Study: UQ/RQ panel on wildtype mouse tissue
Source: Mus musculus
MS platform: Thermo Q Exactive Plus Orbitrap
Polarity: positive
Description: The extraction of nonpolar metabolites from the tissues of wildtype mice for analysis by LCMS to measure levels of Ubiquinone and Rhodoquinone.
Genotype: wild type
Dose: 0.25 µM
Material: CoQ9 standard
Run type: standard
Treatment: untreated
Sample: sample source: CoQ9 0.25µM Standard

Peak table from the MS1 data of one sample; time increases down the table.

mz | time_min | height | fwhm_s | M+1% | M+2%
984.277 | 5.36 | 2.0e4 | 40 | - | -
877.734 | 5.36 | 1.9e4 | 6 | - | -
751.521 | 5.36 | 1.7e4 | 7 | - | -
690.196 | 5.37 | 3.2e4 | 4 | - | -
605.415 | 5.37 | 2.3e4 | 7 | - | -
604.619 | 5.37 | 2.2e4 | 4 | - | -
850.739 | 5.37 | 1.9e4 | 20 | - | -
684.443 | 5.37 | 1.7e4 | 6 | - | -
723.505 | 5.38 | 2.4e4 | 25 | - | -
757.587 | 5.39 | 2.2e4 | 14 | - | -
903.662 | 5.40 | 3.9e4 | 6 | - | -
950.678 | 5.40 | 3.4e4 | 18 | - | -
840.678 | 5.40 | 3.2e4 | 12 | - | -
618.616 | 5.40 | 3.1e4 | 21 | - | -
814.645 | 5.40 | 2.6e4 | 10 | - | -
693.465 | 5.40 | 2.4e4 | 30 | - | -
823.598 | 5.40 | 2.4e4 | 6 | - | -
957.699 | 5.40 | 2.4e4 | 17 | - | -
773.449 | 5.40 | 2.4e4 | 35 | - | -
829.616 | 5.40 | 2.3e4 | 12 | - | -
656.506 | 5.40 | 2.2e4 | 65 | - | -
800.579 | 5.40 | 2.1e4 | 7 | - | -
812.614 | 5.40 | 2.1e4 | 8 | - | -
772.599 | 5.40 | 2.0e4 | 6 | - | -
836.593 | 5.40 | 1.9e4 | 18 | - | -
781.586 | 5.40 | 1.8e4 | 4 | - | -
731.550 | 5.40 | 1.7e4 | 6 | - | -
964.723 | 5.40 | 1.7e4 | 21 | - | -
888.783 | 5.41 | 4.0e4 | 19 | - | -
801.597 | 5.41 | 3.4e4 | 17 | - | -
944.718 | 5.41 | 3.1e4 | 22 | - | -
930.661 | 5.41 | 3.0e4 | 20 | - | -
967.697 | 5.41 | 3.0e4 | 9 | - | -
759.569 | 5.41 | 3.0e4 | 34 | - | -
825.590 | 5.41 | 2.8e4 | 19 | 54 | -
661.432 | 5.41 | 2.8e4 | 16 | - | -
861.614 | 5.41 | 2.2e4 | 15 | - | -
821.613 | 5.41 | 1.9e4 | 6 | - | -
784.587 | 5.41 | 1.8e4 | 7 | - | -
782.741 | 5.41 | 1.8e4 | 6 | - | -
777.570 | 5.41 | 1.7e4 | 6 | - | -
839.672 | 5.42 | 3.3e4 | 3 | - | -
837.583 | 5.42 | 3.0e4 | 18 | - | -
747.538 | 5.42 | 1.9e4 | 11 | - | -
645.448 | 5.44 | 3.0e4 | 7 | - | -
851.604 | 5.44 | 2.4e4 | 27 | - | -
853.732 | 5.44 | 1.8e4 | 51 | - | -
680.674 | 5.44 | 1.6e4 | 13 | - | -
835.579 | 5.45 | 3.0e4 | 22 | - | -
704.413 | 5.45 | 2.7e4 | 7 | - | -
789.612 | 5.45 | 1.9e4 | 5 | - | -
605.527 | 5.45 | 1.9e4 | 28 | - | -
823.573 | 5.45 | 1.9e4 | 6 | - | -
751.532 | 5.45 | 1.7e4 | 9 | - | -
755.554 | 5.45 | 1.6e4 | 9 | - | -
926.695 | 5.46 | 3.4e4 | 5 | - | -
955.715 | 5.46 | 2.7e4 | 9 | - | -
699.394 | 5.46 | 2.5e4 | 41 | - | -
760.579 | 5.46 | 2.5e4 | 47 | - | -
975.742 | 5.46 | 1.9e4 | 7 | - | -
847.623 | 5.46 | 1.7e4 | 28 | - | -
947.682 | 5.47 | 3.6e4 | 5 | - | -
645.456 | 5.47 | 3.5e4 | 40 | - | -
774.584 | 5.47 | 3.2e4 | 54 | - | -
633.647 | 5.47 | 3.2e4 | 15 | - | -
856.645 | 5.47 | 3.0e4 | 29 | - | -
769.592 | 5.47 | 2.9e4 | 15 | - | -
819.601 | 5.47 | 2.9e4 | 12 | - | -
864.637 | 5.47 | 2.9e4 | 9 | - | -
880.752 | 5.47 | 2.8e4 | 9 | - | -
809.557 | 5.47 | 2.7e4 | 6 | - | -
969.716 | 5.47 | 2.6e4 | 23 | - | -
851.583 | 5.47 | 2.4e4 | 10 | - | -
946.724 | 5.47 | 2.3e4 | 8 | - | -
776.572 | 5.47 | 2.3e4 | 34 | - | -
959.723 | 5.47 | 2.3e4 | 10 | 59 | 104
972.748 | 5.47 | 2.2e4 | 12 | 77 | -
812.603 | 5.47 | 2.2e4 | 6 | - | -
900.686 | 5.47 | 2.0e4 | 4 | - | -
844.722 | 5.47 | 2.0e4 | 6 | - | -
653.473 | 5.47 | 2.0e4 | 21 | - | -
633.445 | 5.47 | 1.9e4 | 22 | - | -
830.631 | 5.47 | 1.9e4 | 14 | - | -
878.747 | 5.47 | 1.8e4 | 22 | - | -
815.633 | 5.47 | 1.7e4 | 7 | - | -
651.450 | 5.47 | 1.7e4 | 34 | - | -
817.469 | 5.47 | 1.7e4 | 56 | - | -
945.732 | 5.48 | 3.4e4 | 33 | - | -
666.684 | 5.48 | 3.4e4 | 14 | 42 | -
604.618 | 5.48 | 2.3e4 | 4 | - | -
643.445 | 5.48 | 1.7e4 | 42 | - | -
785.570 | 5.49 | 3.9e4 | 5 | - | -
614.800 | 5.49 | 2.6e4 | 7 | - | -
861.630 | 5.49 | 2.4e4 | 7 | - | -
761.578 | 5.49 | 2.3e4 | 83 | - | -
971.730 | 5.49 | 2.0e4 | 29 | - | -
855.633 | 5.50 | 3.8e4 | 32 | - | -
677.472 | 5.50 | 3.7e4 | 7 | - | -
890.646 | 5.50 | 3.5e4 | 13 | - | -
801.604 | 5.50 | 3.4e4 | 11 | - | -
679.476 | 5.50 | 3.3e4 | 135 | - | -
813.610 | 5.50 | 3.1e4 | 4 | - | -
786.603 | 5.50 | 3.1e4 | 6 | - | -
671.473 | 5.50 | 3.1e4 | 10 | - | -
840.688 | 5.50 | 3.0e4 | 13 | - | -
967.712 | 5.50 | 2.9e4 | 4 | - | -
810.551 | 5.50 | 2.8e4 | 10 | - | -
952.717 | 5.50 | 2.7e4 | 14 | - | -
618.620 | 5.50 | 2.7e4 | 4 | - | -
864.628 | 5.50 | 2.5e4 | 6 | - | -
803.601 | 5.50 | 2.3e4 | 18 | - | -
821.613 | 5.50 | 2.2e4 | 31 | - | -
732.552 | 5.50 | 2.2e4 | 39 | - | -
880.619 | 5.50 | 2.0e4 | 4 | - | -
782.727 | 5.50 | 2.0e4 | 38 | - | -
956.730 | 5.50 | 1.9e4 | 9 | - | -
977.726 | 5.50 | 1.9e4 | 14 | - | -
738.540 | 5.50 | 1.8e4 | 9 | - | -
828.610 | 5.50 | 1.7e4 | 6 | - | -
979.709 | 5.50 | 1.6e4 | 10 | - | -
792.599 | 5.51 | 3.4e4 | 38 | - | -
954.733 | 5.51 | 2.5e4 | 22 | - | -
614.485 | 5.51 | 2.5e4 | 12 | - | -
716.554 | 5.51 | 2.4e4 | 103 | - | -
814.627 | 5.51 | 2.4e4 | 10 | - | -
635.452 | 5.51 | 2.0e4 | 10 | - | -
948.685 | 5.51 | 2.0e4 | 17 | - | -
605.532 | 5.51 | 1.6e4 | 6 | - | -
757.577 | 5.52 | 1.7e4 | 7 | - | -
872.761 | 5.54 | 3.8e4 | 4 | - | -
879.628 | 5.55 | 3.8e4 | 3 | - | -
957.714 | 5.55 | 1.9e4 | 7 | - | -
799.581 | 5.56 | 2.5e4 | 3 | 52 | -
688.533 | 5.58 | 2.5e4 | 49 | - | -
957.694 | 5.60 | 1.9e4 | 7 | - | -
793.600 | 5.61 | 2.9e4 | 12 | - | -
605.412 | 5.61 | 2.1e4 | 4 | - | -
757.593 | 5.61 | 2.0e4 | 10 | - | -
661.429 | 5.61 | 1.8e4 | 12 | - | -
888.782 | 5.62 | 4.0e4 | 29 | - | -
833.600 | 5.62 | 3.2e4 | 10 | 57 | -
817.602 | 5.62 | 2.7e4 | 7 | 70 | -
835.586 | 5.62 | 2.4e4 | 9 | - | -
789.612 | 5.62 | 1.9e4 | 8 | - | -
799.571 | 5.63 | 3.4e4 | 16 | - | -
812.659 | 5.63 | 3.3e4 | 4 | - | -
874.805 | 5.63 | 3.2e4 | 25 | - | -
796.653 | 5.63 | 2.7e4 | 2 | - | -
829.614 | 5.63 | 2.2e4 | 11 | - | -
880.645 | 5.63 | 2.1e4 | 8 | - | -
853.615 | 5.63 | 2.0e4 | 11 | - | -
771.604 | 5.63 | 1.7e4 | 7 | - | -
926.696 | 5.64 | 3.9e4 | 18 | - | -
827.600 | 5.64 | 3.0e4 | 10 | - | -
723.502 | 5.64 | 2.3e4 | 29 | - | -
930.667 | 5.64 | 2.3e4 | 9 | - | -
825.580 | 5.64 | 2.3e4 | 14 | - | -
810.570 | 5.64 | 2.0e4 | 8 | - | -
631.480 | 5.64 | 1.9e4 | 8 | - | -
965.717 | 5.64 | 1.8e4 | 5 | - | -
781.589 | 5.64 | 1.8e4 | 9 | - | -
603.446 | 5.64 | 1.7e4 | 16 | - | -
942.723 | 5.67 | 2.2e4 | 4 | - | -
767.544 | 5.67 | 1.8e4 | 26 | - | -
649.442 | 5.68 | 3.1e4 | 6 | - | -
967.695 | 5.68 | 2.6e4 | 10 | - | -
864.632 | 5.68 | 2.2e4 | 8 | - | -
666.461 | 5.68 | 2.1e4 | 23 | - | -
611.357 | 5.68 | 1.9e4 | 6 | - | -
952.703 | 5.69 | 2.7e4 | 5 | - | -
809.564 | 5.70 | 2.2e4 | 11 | - | -
672.523 | 5.70 | 1.9e4 | 7 | - | -
791.545 | 5.70 | 1.7e4 | 6 | - | -
644.495 | 5.71 | 2.9e4 | 6 | - | -
901.673 | 5.71 | 2.1e4 | 6 | - | -
649.447 | 5.72 | 3.8e4 | 9 | - | -
786.593 | 5.72 | 3.5e4 | 45 | - | -
947.688 | 5.72 | 3.4e4 | 15 | - | -
752.509 | 5.72 | 3.1e4 | 135 | - | -
814.633 | 5.72 | 3.0e4 | 7 | - | -
659.529 | 5.72 | 2.9e4 | 34 | - | -
605.402 | 5.72 | 2.7e4 | 10 | - | -
890.672 | 5.72 | 2.6e4 | 9 | - | -
825.598 | 5.72 | 2.4e4 | 12 | - | -
618.619 | 5.72 | 2.3e4 | 40 | - | -
930.685 | 5.72 | 2.3e4 | 6 | - | -
946.721 | 5.72 | 2.2e4 | 9 | - | -
731.558 | 5.72 | 2.1e4 | 2 | - | -
755.567 | 5.72 | 2.1e4 | 22 | - | -
771.619 | 5.72 | 2.0e4 | 6 | - | -
796.545 | 5.72 | 1.8e4 | 15 | - | -
674.493 | 5.72 | 1.8e4 | 6 | - | -
728.470 | 5.72 | 1.7e4 | 7 | - | -
662.444 | 5.72 | 1.7e4 | 7 | - | -
611.347 | 5.72 | 1.7e4 | 6 | - | -
973.743 | 5.72 | 1.7e4 | 6 | - | -
972.736 | 5.72 | 1.6e4 | 18 | - | -
710.506 | 5.73 | 1.8e4 | 12 | - | -
903.669 | 5.77 | 2.7e4 | 9 | - | -
789.603 | 5.77 | 1.8e4 | 9 | - | -
827.591 | 5.78 | 2.2e4 | 4 | - | -
635.462 | 5.78 | 2.2e4 | 20 | - | -
618.626 | 5.78 | 2.1e4 | 5 | - | -
864.646 | 5.78 | 1.9e4 | 3 | - | -
758.575 | 5.78 | 1.7e4 | 12 | - | -
721.494 | 5.78 | 1.7e4 | 10 | - | -
845.618 | 5.78 | 1.7e4 | 13 | - | -
872.759 | 5.79 | 3.9e4 | 18 | - | -
614.809 | 5.79 | 2.2e4 | 23 | - | -
957.711 | 5.79 | 2.1e4 | 12 | - | -
642.512 | 5.79 | 2.0e4 | 177 | - | -
728.458 | 5.79 | 1.6e4 | 6 | - | -
851.582 | 5.82 | 1.9e4 | 4 | - | -
645.450 | 5.84 | 3.5e4 | 10 | - | -
631.471 | 5.84 | 3.0e4 | 46 | - | -
946.728 | 5.84 | 2.6e4 | 4 | - | -
945.711 | 5.84 | 2.5e4 | 6 | - | -
835.583 | 5.84 | 2.3e4 | 6 | - | -
675.504 | 5.84 | 2.3e4 | 6 | - | -
661.444 | 5.84 | 2.1e4 | 18 | - | -
797.570 | 5.84 | 1.9e4 | 10 | - | -
770.608 | 5.84 | 1.8e4 | 9 | - | -
807.580 | 5.84 | 1.6e4 | 16 | - | -
785.577 | 5.85 | 3.8e4 | 23 | - | -
890.686 | 5.85 | 3.2e4 | 14 | - | -
793.589 | 5.85 | 3.1e4 | 18 | 42 | -
611.606 | 5.85 | 2.4e4 | 18 | - | -
674.500 | 5.85 | 1.9e4 | 13 | - | -
838.606 | 5.85 | 1.8e4 | 8 | - | -
776.577 | 5.85 | 1.6e4 | 31 | - | -
863.634 | 5.86 | 3.3e4 | 4 | 75 | -
813.609 | 5.86 | 3.2e4 | 8 | - | -
679.480 | 5.86 | 2.9e4 | 5 | - | -
901.694 | 5.86 | 2.8e4 | 10 | - | -
757.597 | 5.86 | 2.2e4 | 6 | - | -
604.620 | 5.86 | 2.2e4 | 6 | - | -
850.725 | 5.86 | 2.1e4 | 14 | - | -
630.482 | 5.86 | 1.9e4 | 58 | - | -
948.710 | 5.86 | 1.7e4 | 4 | - | -
878.762 | 5.86 | 1.7e4 | 5 | - | -
747.546 | 5.86 | 1.7e4 | 18 | - | -
963.728 | 5.87 | 2.1e4 | 4 | - | -
771.634 | 5.87 | 2.0e4 | 4 | - | -
819.590 | 5.87 | 2.0e4 | 5 | - | -
880.755 | 5.87 | 1.8e4 | 8 | - | -
731.546 | 5.88 | 2.0e4 | 10 | - | -
745.557 | 5.90 | 1.7e4 | 4 | - | -
728.469 | 5.92 | 1.7e4 | 65 | - | -
965.716 | 5.93 | 2.7e4 | 25 | - | -
648.470 | 5.93 | 2.7e4 | 17 | - | -
621.630 | 5.93 | 2.4e4 | 15 | 39 | -
847.630 | 5.93 | 2.1e4 | 5 | 63 | -
838.615 | 5.93 | 2.1e4 | 4 | - | -
817.597 | 5.93 | 1.9e4 | 13 | - | -
767.536 | 5.93 | 1.8e4 | 12 | - | -
731.562 | 5.93 | 1.8e4 | 6 | - | -
858.669 | 5.94 | 3.9e4 | 47 | 78 | -
649.446 | 5.94 | 3.9e4 | 22 | - | -
890.650 | 5.94 | 3.7e4 | 4 | - | -
952.714 | 5.94 | 3.6e4 | 14 | - | -
812.617 | 5.94 | 3.4e4 | 2 | - | -
605.415 | 5.94 | 3.4e4 | 9 | - | -
928.720 | 5.94 | 3.4e4 | 6 | - | -
835.576 | 5.94 | 3.2e4 | 9 | - | -
902.727 | 5.94 | 3.1e4 | 4 | - | -
819.599 | 5.94 | 3.1e4 | 15 | - | -
950.684 | 5.94 | 3.0e4 | 34 | - | -
614.800 | 5.94 | 2.9e4 | 14 | - | -
967.707 | 5.94 | 2.9e4 | 20 | - | -
969.720 | 5.94 | 2.9e4 | 26 | 76 | -
904.675 | 5.94 | 2.8e4 | 17 | - | -
955.719 | 5.94 | 2.7e4 | 39 | - | -
757.597 | 5.94 | 2.6e4 | 14 | - | -
957.700 | 5.94 | 2.6e4 | 10 | - | -
693.475 | 5.94 | 2.6e4 | 6 | 39 | 40
959.712 | 5.94 | 2.5e4 | 40 | - | -
707.478 | 5.94 | 2.3e4 | 22 | - | -
635.456 | 5.94 | 2.3e4 | 14 | - | -
762.567 | 5.94 | 2.3e4 | 25 | - | -
851.606 | 5.94 | 2.3e4 | 8 | - | -
962.718 | 5.94 | 2.2e4 | 3 | - | -
829.614 | 5.94 | 2.2e4 | 14 | - | -
789.604 | 5.94 | 2.1e4 | 15 | - | -
975.771 | 5.94 | 2.0e4 | 6 | - | -
782.733 | 5.94 | 2.0e4 | 12 | - | -
830.642 | 5.94 | 2.0e4 | 14 | - | -
796.656 | 5.94 | 2.0e4 | 4 | - | -
721.499 | 5.94 | 2.0e4 | 36 | - | -
757.468 | 5.94 | 1.9e4 | 27 | - | -
603.446 | 5.94 | 1.8e4 | 31 | - | -
878.631 | 5.94 | 1.7e4 | 5 | - | -
973.715 | 5.94 | 1.7e4 | 5 | - | -
744.580 | 5.94 | 1.7e4 | 49 | - | -
834.744 | 5.94 | 1.7e4 | 46 | - | -
790.586 | 5.94 | 1.6e4 | 10 | - | -
660.510 | 5.94 | 1.6e4 | 9 | - | -
797.568 | 5.97 | 1.9e4 | 4 | - | -
852.731 | 5.97 | 1.8e4 | 17 | - | -
772.652 | 5.99 | 2.0e4 | 5 | - | -
737.542 | 6.00 | 3.0e4 | 37 | - | -
825.588 | 6.00 | 2.6e4 | 22 | - | -
769.608 | 6.00 | 2.5e4 | 3 | - | -
653.472 | 6.00 | 2.2e4 | 39 | 41 | -
714.582 | 6.00 | 2.0e4 | 7 | - | -
861.634 | 6.00 | 2.0e4 | 5 | - | -
611.355 | 6.00 | 1.9e4 | 54 | - | -
784.601 | 6.00 | 1.8e4 | 6 | - | -
813.606 | 6.01 | 3.1e4 | 4 | - | -
771.631 | 6.01 | 2.9e4 | 5 | - | -
773.567 | 6.03 | 2.4e4 | 6 | - | -
947.696 | 6.04 | 3.3e4 | 15 | - | -
888.779 | 6.04 | 3.1e4 | 11 | - | -
644.495 | 6.04 | 2.9e4 | 33 | - | -
675.501 | 6.04 | 2.4e4 | 38 | - | -
732.557 | 6.04 | 2.0e4 | 6 | - | -
890.790 | 6.04 | 1.9e4 | 13 | - | -
863.651 | 6.05 | 3.9e4 | 13 | - | -
633.640 | 6.05 | 3.2e4 | 69 | - | -
827.604 | 6.05 | 3.1e4 | 15 | 48 | -
890.650 | 6.05 | 3.1e4 | 4 | - | -
645.459 | 6.05 | 3.0e4 | 15 | 41 | -
626.583 | 6.05 | 2.9e4 | 34 | 47 | -
840.679 | 6.05 | 2.9e4 | 43 | - | -
797.553 | 6.05 | 2.6e4 | 9 | - | -
954.727 | 6.05 | 2.5e4 | 26 | - | -
879.740 | 6.05 | 2.4e4 | 11 | - | -
902.718 | 6.05 | 2.3e4 | 11 | - | -
853.587 | 6.05 | 2.2e4 | 7 | - | -
810.551 | 6.05 | 2.2e4 | 10 | - | -
944.704 | 6.05 | 2.0e4 | 4 | - | -
733.543 | 6.05 | 2.0e4 | 33 | - | -
661.445 | 6.05 | 2.0e4 | 22 | - | -
973.731 | 6.05 | 1.9e4 | 9 | - | -
631.563 | 6.05 | 1.8e4 | 16 | - | -
614.480 | 6.05 | 1.8e4 | 18 | - | -
747.545 | 6.05 | 1.7e4 | 12 | - | -
811.573 | 6.06 | 4.0e4 | 32 | - | -
903.645 | 6.06 | 3.5e4 | 20 | 54 | -
928.715 | 6.06 | 3.1e4 | 17 | - | -
942.717 | 6.06 | 2.9e4 | 23 | - | -
793.582 | 6.06 | 2.9e4 | 16 | 50 | -
856.640 | 6.06 | 2.8e4 | 12 | - | -
604.619 | 6.06 | 2.6e4 | 30 | - | -
802.599 | 6.06 | 2.5e4 | 42 | - | -
814.631 | 6.06 | 2.5e4 | 2 | 80 | -
957.690 | 6.06 | 2.4e4 | 6 | - | -
769.595 | 6.06 | 2.3e4 | 2 | - | -
823.589 | 6.06 | 2.1e4 | 8 | - | -
784.589 | 6.06 | 1.9e4 | 4 | - | -
611.349 | 6.06 | 1.8e4 | 6 | - | -
956.730 | 6.06 | 1.8e4 | 18 | - | -
853.726 | 6.06 | 1.7e4 | 19 | - | -
671.469 | 6.07 | 3.9e4 | 117 | - | -
947.683 | 6.07 | 3.0e4 | 6 | - | -
837.600 | 6.07 | 2.8e4 | 12 | - | -
843.721 | 6.07 | 2.8e4 | 6 | - | -
950.675 | 6.07 | 2.7e4 | 11 | - | -
963.719 | 6.07 | 2.2e4 | 20 | - | -
757.584 | 6.07 | 1.9e4 | 12 | - | -
888.751 | 6.08 | 2.6e4 | 7 | - | -
829.617 | 6.08 | 2.4e4 | 3 | - | -
732.550 | 6.08 | 2.3e4 | 26 | - | -
648.468 | 6.08 | 2.0e4 | 3 | - | -
967.709 | 6.08 | 2.0e4 | 10 | - | -
873.759 | 6.08 | 2.0e4 | 15 | - | -
660.496 | 6.08 | 2.0e4 | 33 | - | -
699.404 | 6.08 | 1.8e4 | 9 | 59 | -
753.518 | 6.09 | 1.7e4 | 26 | - | -
948.691 | 6.10 | 1.8e4 | 10 | - | -
731.549 | 6.10 | 1.7e4 | 7 | - | -
769.590 | 6.11 | 2.0e4 | 6 | - | -
783.590 | 6.12 | 2.5e4 | 5 | - | -
774.579 | 6.12 | 2.4e4 | 22 | - | -
880.647 | 6.12 | 2.4e4 | 7 | - | -
605.417 | 6.13 | 2.2e4 | 4 | - | -
901.666 | 6.13 | 2.1e4 | 8 | - | -
864.650 | 6.13 | 1.8e4 | 4 | - | -
791.561 | 6.13 | 1.6e4 | 11 | - | -
904.675 | 6.13 | 1.6e4 | 4 | - | -
829.613 | 6.14 | 1.7e4 | 10 | 72 | -
827.603 | 6.15 | 2.6e4 | 5 | - | -
648.475 | 6.15 | 2.3e4 | 30 | - | -
975.760 | 6.15 | 1.8e4 | 18 | - | -
637.600 | 6.18 | 2.0e4 | 31 | - | -
696.651 | 6.18 | 1.8e4 | 17 | - | -
605.415 | 6.19 | 2.4e4 | 3 | - | -
864.638 | 6.19 | 2.0e4 | 14 | - | -
957.705 | 6.19 | 1.7e4 | 6 | 72 | -
815.634 | 6.20 | 1.8e4 | 6 | - | -
789.600 | 6.20 | 1.7e4 | 11 | - | -
729.406 | 6.21 | 3.1e4 | 25 | - | -
760.572 | 6.21 | 2.3e4 | 14 | - | -
827.613 | 6.21 | 2.2e4 | 6 | - | -
614.811 | 6.21 | 2.1e4 | 6 | - | -
902.706 | 6.21 | 2.1e4 | 4 | - | -
900.784 | 6.21 | 1.6e4 | 3 | - | -
713.437 | 6.22 | 3.4e4 | 119 | - | -
672.535 | 6.22 | 2.7e4 | 40 | - | -
677.472 | 6.22 | 2.6e4 | 7 | - | -
737.532 | 6.22 | 2.1e4 | 4 | - | -
